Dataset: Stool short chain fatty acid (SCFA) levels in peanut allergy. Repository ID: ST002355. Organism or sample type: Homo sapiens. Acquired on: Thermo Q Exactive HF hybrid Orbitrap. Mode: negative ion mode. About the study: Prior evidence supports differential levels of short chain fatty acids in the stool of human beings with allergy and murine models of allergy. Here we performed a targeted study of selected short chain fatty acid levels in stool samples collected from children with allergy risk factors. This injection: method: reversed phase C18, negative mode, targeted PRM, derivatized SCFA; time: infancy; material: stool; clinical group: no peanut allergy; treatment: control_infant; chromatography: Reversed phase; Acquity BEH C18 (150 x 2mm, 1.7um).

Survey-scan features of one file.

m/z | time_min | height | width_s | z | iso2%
269.049 | 4.78 | 8.0e3 | 10 | - | -
189.888 | 4.78 | 7.3e3 | 12 | - | -
202.918 | 4.78 | 5.7e3 | 3 | - | -
213.887 | 4.79 | 8.7e3 | 23 | - | -
180.812 | 4.79 | 7.0e3 | 10 | - | -
287.916 | 4.79 | 8.8e3 | 3 | - | -
183.912 | 4.79 | 6.1e3 | 3 | - | -
229.937 | 4.79 | 6.0e3 | 3 | - | -
163.039 | 4.79 | 6.0e3 | 8 | - | -
355.861 | 4.79 | 5.2e3 | 3 | - | -
235.861 | 4.80 | 1.4e4 | 4 | - | -
171.831 | 4.80 | 9.4e3 | 5 | - | -
226.900 | 4.80 | 9.1e3 | 7 | - | -
233.122 | 4.80 | 8.1e3 | 2 | - | -
169.013 | 4.80 | 6.6e3 | 2 | - | -
160.914 | 4.80 | 1.1e4 | 6 | - | -
327.860 | 4.80 | 6.4e3 | 6 | - | -
222.911 | 4.80 | 5.9e3 | 2 | - | -
214.033 | 4.80 | 5.7e3 | 7 | - | -
276.922 | 4.80 | 5.3e3 | 4 | - | -
174.914 | 4.80 | 1.4e4 | 4 | - | -
277.907 | 4.80 | 7.4e3 | 2 | - | -
405.877 | 4.80 | 7.1e3 | 9 | - | -
254.906 | 4.80 | 7.0e3 | 4 | - | -
176.900 | 4.80 | 6.3e3 | 9 | - | -
217.108 | 4.80 | 6.0e3 | 2 | - | -
156.987 | 4.81 | 8.2e3 | 14 | - | -
168.947 | 4.81 | 8.2e3 | 5 | - | -
177.844 | 4.81 | 6.3e3 | 5 | - | -
317.892 | 4.81 | 5.8e3 | 2 | - | -
173.045 | 4.81 | 5.3e3 | 3 | - | -
191.931 | 4.82 | 1.1e4 | 8 | - | -
306.859 | 4.82 | 6.4e3 | 2 | - | -
371.850 | 4.82 | 6.2e3 | 2 | - | -
433.837 | 4.82 | 6.0e3 | 8 | - | -
356.924 | 4.82 | 7.1e3 | 3 | - | -
264.909 | 4.82 | 5.6e3 | 3 | - | -
235.990 | 4.83 | 1.5e4 | 3 | - | -
213.022 | 4.83 | 1.5e4 | 65 | - | -
168.948 | 4.83 | 7.5e3 | 5 | - | -
320.891 | 4.83 | 4.8e3 | 2 | - | -
224.067 | 4.84 | 1.1e4 | 3 | - | -
202.960 | 4.84 | 5.2e3 | 5 | - | -
186.887 | 4.84 | 7.9e3 | 5 | - | -
355.855 | 4.84 | 7.5e3 | 14 | - | -
298.888 | 4.84 | 6.9e3 | 11 | - | -
268.921 | 4.84 | 6.9e3 | 10 | - | -
189.076 | 4.84 | 6.6e3 | 3 | - | -
186.912 | 4.84 | 5.0e3 | 2 | - | -
200.919 | 4.84 | 8.6e3 | 7 | - | -
189.888 | 4.84 | 7.6e3 | 8 | - | -
311.852 | 4.84 | 6.9e3 | 4 | - | -
180.929 | 4.85 | 1.0e4 | 10 | - | -
309.084 | 4.85 | 8.7e3 | 3 | - | -
213.873 | 4.85 | 8.7e3 | 20 | - | -
159.886 | 4.85 | 6.0e3 | 2 | - | -
171.831 | 4.85 | 9.1e3 | 7 | - | -
172.982 | 4.85 | 6.2e3 | 7 | - | -
277.907 | 4.86 | 7.7e3 | 9 | - | -
267.924 | 4.86 | 7.2e3 | 5 | - | -
199.097 | 4.86 | 5.7e3 | 2 | - | -
278.938 | 4.86 | 5.5e3 | 2 | - | -
365.889 | 4.86 | 1.1e4 | 16 | - | -
299.841 | 4.86 | 6.6e3 | 4 | - | -
237.907 | 4.86 | 6.6e3 | 9 | - | -
398.887 | 4.86 | 5.7e3 | 2 | - | -
235.862 | 4.87 | 1.5e4 | 4 | - | -
282.937 | 4.87 | 9.3e3 | 51 | - | -
345.902 | 4.87 | 8.1e3 | 13 | - | -
207.877 | 4.87 | 8.0e3 | 7 | - | -
182.921 | 4.87 | 7.3e3 | 13 | - | -
252.884 | 4.87 | 7.1e3 | 3 | - | -
184.895 | 4.87 | 6.9e3 | 7 | - | -
231.871 | 4.87 | 6.8e3 | 15 | - | -
166.907 | 4.87 | 6.6e3 | 6 | - | -
373.906 | 4.87 | 6.5e3 | 10 | - | -
168.919 | 4.87 | 6.2e3 | 13 | - | -
245.103 | 4.87 | 5.6e3 | 2 | - | -
174.914 | 4.87 | 1.6e4 | 4 | - | -
286.912 | 4.87 | 8.8e3 | 23 | - | -
266.910 | 4.87 | 7.0e3 | 2 | - | -
234.934 | 4.87 | 6.6e3 | 7 | - | -
325.907 | 4.87 | 6.6e3 | 2 | - | -
492.806 | 4.87 | 5.9e3 | 5 | - | -
231.087 | 4.87 | 5.2e3 | 3 | - | -
201.932 | 4.88 | 7.9e3 | 9 | - | -
161.893 | 4.88 | 7.8e3 | 48 | - | -
254.906 | 4.88 | 7.6e3 | 8 | - | -
242.900 | 4.88 | 7.4e3 | 3 | - | -
217.108 | 4.88 | 5.7e3 | 5 | - | -
162.982 | 4.88 | 5.1e3 | 4 | - | -
379.922 | 4.88 | 7.3e3 | 3 | - | -
157.086 | 4.88 | 6.9e3 | 18 | - | -
283.929 | 4.88 | 6.6e3 | 6 | - | -
193.926 | 4.88 | 6.1e3 | 2 | - | -
244.985 | 4.88 | 8.0e3 | 8 | - | -
250.916 | 4.88 | 7.4e3 | 28 | - | -
198.885 | 4.88 | 7.2e3 | 6 | - | -
172.867 | 4.88 | 7.2e3 | 19 | - | -
257.939 | 4.88 | 7.1e3 | 3 | - | -
227.053 | 4.88 | 6.0e3 | 6 | - | -
171.940 | 4.88 | 5.8e3 | 7 | - | -
282.880 | 4.88 | 5.5e3 | 3 | - | -
190.014 | 4.89 | 1.3e4 | 2 | - | -
211.830 | 4.89 | 7.2e3 | 5 | - | -
359.862 | 4.89 | 6.8e3 | 6 | - | -
171.019 | 4.90 | 1.1e4 | 8 | - | -
160.913 | 4.90 | 1.1e4 | 4 | - | -
199.097 | 4.90 | 6.8e3 | 4 | - | -
284.907 | 4.90 | 6.1e3 | 7 | - | -
312.885 | 4.90 | 6.0e3 | 4 | - | -
161.045 | 4.90 | 6.0e3 | 2 | - | -
216.889 | 4.90 | 5.9e3 | 2 | - | -
256.921 | 4.90 | 5.5e3 | 3 | - | -
166.960 | 4.90 | 5.3e3 | 2 | - | -
224.883 | 4.90 | 7.7e3 | 12 | - | -
200.129 | 4.90 | 6.4e3 | 9 | - | -
384.875 | 4.90 | 6.1e3 | 3 | - | -
173.045 | 4.90 | 5.9e3 | 3 | - | -
171.831 | 4.90 | 1.1e4 | 6 | - | -
207.051 | 4.90 | 9.0e3 | 7 | - | -
362.903 | 4.91 | 8.9e3 | 63 | - | -
180.930 | 4.91 | 8.2e3 | 2 | - | -
319.984 | 4.91 | 6.3e3 | 4 | - | -
168.948 | 4.91 | 7.3e3 | 7 | - | -
393.850 | 4.92 | 5.6e3 | 6 | - | -
327.860 | 4.92 | 5.3e3 | 2 | - | -
173.118 | 4.93 | 6.0e3 | 3 | - | -
325.907 | 4.93 | 6.0e3 | 3 | - | -
398.887 | 4.93 | 6.0e3 | 2 | - | -
272.881 | 4.93 | 5.8e3 | 3 | - | -
235.861 | 4.93 | 1.4e4 | 8 | - | -
207.877 | 4.93 | 7.7e3 | 13 | - | -
220.924 | 4.93 | 7.0e3 | 28 | - | -
245.103 | 4.93 | 6.4e3 | 3 | - | -
236.759 | 4.93 | 6.2e3 | 9 | - | -
237.908 | 4.93 | 6.0e3 | 3 | - | -
281.855 | 4.93 | 6.0e3 | 3 | - | -
388.875 | 4.93 | 5.6e3 | 3 | - | -
400.910 | 4.93 | 7.4e3 | 5 | - | -
298.901 | 4.93 | 4.8e3 | 2 | - | -
384.894 | 4.94 | 5.2e3 | 2 | - | -
252.884 | 4.94 | 5.5e3 | 3 | - | -
186.887 | 4.95 | 4.7e3 | 2 | - | -
264.929 | 4.95 | 1.1e4 | 75 | - | -
191.930 | 4.95 | 8.1e3 | 10 | - | -
355.894 | 4.95 | 7.3e3 | 6 | - | -
255.951 | 4.95 | 6.9e3 | 8 | - | -
179.980 | 4.95 | 6.8e3 | 6 | - | -
319.889 | 4.96 | 5.7e3 | 4 | - | -
418.846 | 4.96 | 5.0e3 | 3 | - | -
244.897 | 4.96 | 7.9e3 | 30 | - | -
236.936 | 4.97 | 5.6e3 | 2 | - | -
159.886 | 4.97 | 5.6e3 | 3 | - | -
398.887 | 4.97 | 6.8e3 | 5 | - | -
319.984 | 4.97 | 6.3e3 | 10 | - | -
183.912 | 4.97 | 6.2e3 | 2 | - | -
171.029 | 4.97 | 6.1e3 | 2 | - | -
199.002 | 4.97 | 5.8e3 | 2 | - | -
341.906 | 4.98 | 7.7e3 | 25 | - | -
200.919 | 4.98 | 7.5e3 | 5 | - | -
190.014 | 4.98 | 1.3e4 | 4 | - | -
186.113 | 4.98 | 1.2e4 | 4 | - | -
180.929 | 4.98 | 8.7e3 | 4 | - | -
186.887 | 4.98 | 5.9e3 | 3 | - | -
298.901 | 4.98 | 5.0e3 | 2 | - | -
216.013 | 4.99 | 1.0e4 | 1 | - | -
171.831 | 4.99 | 9.4e3 | 3 | - | -
246.923 | 4.99 | 6.7e3 | 4 | - | -
176.900 | 4.99 | 6.5e3 | 6 | - | -
257.103 | 4.99 | 6.0e3 | 3 | - | -
179.034 | 4.99 | 6.0e3 | 3 | - | -
405.877 | 4.99 | 5.7e3 | 2 | - | -
168.948 | 4.99 | 9.1e3 | 3 | - | -
288.901 | 4.99 | 6.6e3 | 5 | - | -
259.910 | 4.99 | 6.4e3 | 8 | - | -
339.031 | 4.99 | 5.6e3 | 2 | - | -
269.049 | 5.00 | 7.1e3 | 31 | - | -
379.922 | 5.00 | 6.6e3 | 6 | - | -
356.924 | 5.00 | 6.5e3 | 3 | - | -
172.830 | 5.00 | 5.0e3 | 5 | - | -
192.890 | 5.00 | 6.0e3 | 8 | - | -
245.103 | 5.00 | 5.6e3 | 4 | - | -
299.841 | 5.00 | 5.6e3 | 4 | - | -
174.914 | 5.01 | 1.6e4 | 8 | - | -
266.910 | 5.01 | 7.1e3 | 8 | - | -
236.936 | 5.01 | 6.5e3 | 3 | - | -
284.886 | 5.01 | 6.9e3 | 52 | - | -
227.054 | 5.01 | 6.4e3 | 6 | - | -
201.906 | 5.02 | 8.6e3 | 47 | - | -
163.039 | 5.02 | 6.0e3 | 5 | - | -
229.108 | 5.02 | 5.7e3 | 3 | - | -
391.888 | 5.02 | 5.6e3 | 5 | - | -
198.046 | 5.02 | 5.6e3 | 3 | - | -
208.917 | 5.02 | 5.1e3 | 2 | - | -
320.891 | 5.02 | 5.0e3 | 3 | - | -
244.888 | 5.02 | 1.1e4 | 72 | - | -
160.914 | 5.02 | 8.2e3 | 4 | - | -
377.844 | 5.02 | 6.5e3 | 5 | - | -
242.900 | 5.02 | 5.8e3 | 8 | - | -
